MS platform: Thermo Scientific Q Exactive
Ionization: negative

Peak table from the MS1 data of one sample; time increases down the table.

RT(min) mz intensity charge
2.68 449.042 1.1e5 -
2.68 77.453 1.0e5 -
2.68 191.107 8.9e4 -
2.69 300.026 4.0e5 -
2.69 715.609 4.0e5 1
2.69 401.290 3.6e5 1
2.69 597.367 2.6e5 -
2.69 239.939 2.4e5 -
2.69 249.026 1.7e5 -
2.69 722.597 1.6e5 -
2.69 312.900 1.6e5 -
2.69 412.218 1.4e5 -
2.69 415.306 1.2e5 -
2.69 613.541 1.1e5 -
2.69 224.134 1.1e5 -
2.69 397.280 1.1e5 -
2.69 423.305 1.1e5 -
2.69 250.019 1.0e5 -
2.69 507.029 9.4e4 -
2.69 300.084 8.8e4 -
2.70 723.594 4.9e5 1
2.70 110.975 3.8e5 -
2.70 265.074 3.7e5 -
2.70 110.958 2.3e5 -
2.70 400.306 1.9e5 -
2.70 240.936 1.8e5 -
2.70 454.170 1.7e5 -
2.70 301.077 1.3e5 -
2.70 553.144 1.2e5 -
2.70 524.269 1.1e5 -
2.70 224.917 4.5e4 -
2.71 418.599 4.7e5 -
2.71 421.308 2.8e5 -
2.71 694.567 2.6e5 -
2.71 167.851 2.5e5 -
2.71 269.248 2.4e5 -
2.71 301.023 2.3e5 -
2.71 431.337 1.8e5 -
2.71 163.896 1.7e5 -
2.71 271.227 1.6e5 -
2.71 481.122 1.6e5 -
2.71 522.173 1.2e5 -
2.71 250.002 6.9e4 -
2.71 119.947 6.1e4 -
2.71 249.051 6.0e4 -
2.71 540.254 5.0e4 -
2.72 410.221 3.8e5 1
2.72 169.849 3.0e5 -
2.72 511.219 2.6e5 -
2.72 227.022 2.5e5 -
2.72 569.336 2.5e5 -
2.72 666.535 1.9e5 -
2.72 393.525 1.2e5 -
2.72 598.369 8.4e4 -
2.72 127.003 7.1e4 -
2.72 165.894 6.1e4 -
2.72 156.103 5.1e4 -
2.72 73.029 4.4e5 -
2.72 115.920 3.6e5 -
2.72 659.546 3.4e5 -
2.72 75.145 2.0e5 -
2.72 357.014 1.7e5 -
2.72 166.983 1.6e5 -
2.72 456.168 1.5e5 -
2.72 496.238 1.3e5 -
2.72 171.847 1.3e5 -
2.72 253.144 9.6e4 -
2.72 393.029 8.1e4 -
2.72 236.078 5.5e4 -
2.73 116.928 3.0e5 -
2.73 373.260 2.5e5 -
2.73 300.080 2.3e5 -
2.73 100.737 1.5e5 -
2.73 137.986 1.4e5 -
2.74 372.275 3.4e5 -
2.74 240.177 3.0e5 -
2.74 130.944 2.7e5 -
2.74 487.399 2.6e5 1
2.74 432.304 2.3e5 -
2.74 429.194 2.3e5 -
2.74 164.035 2.1e5 -
2.74 215.014 1.8e5 -
2.74 407.256 1.8e5 -
2.74 371.280 1.7e5 -
2.74 375.024 1.6e5 -
2.74 240.181 1.3e5 -
2.74 434.275 1.3e5 -
2.74 169.833 1.3e5 -
2.74 80.940 1.2e5 -
2.74 78.941 9.3e4 -
2.74 72.255 9.2e4 -
2.74 78.896 7.1e4 -
2.74 136.991 6.0e4 -
2.74 97.450 5.0e4 -
2.74 143.912 4.8e4 -
2.75 376.270 3.1e5 -
2.75 515.431 1.1e5 -
2.75 285.065 1.1e5 -
2.75 228.205 1.1e5 -
2.76 300.043 1.4e5 -
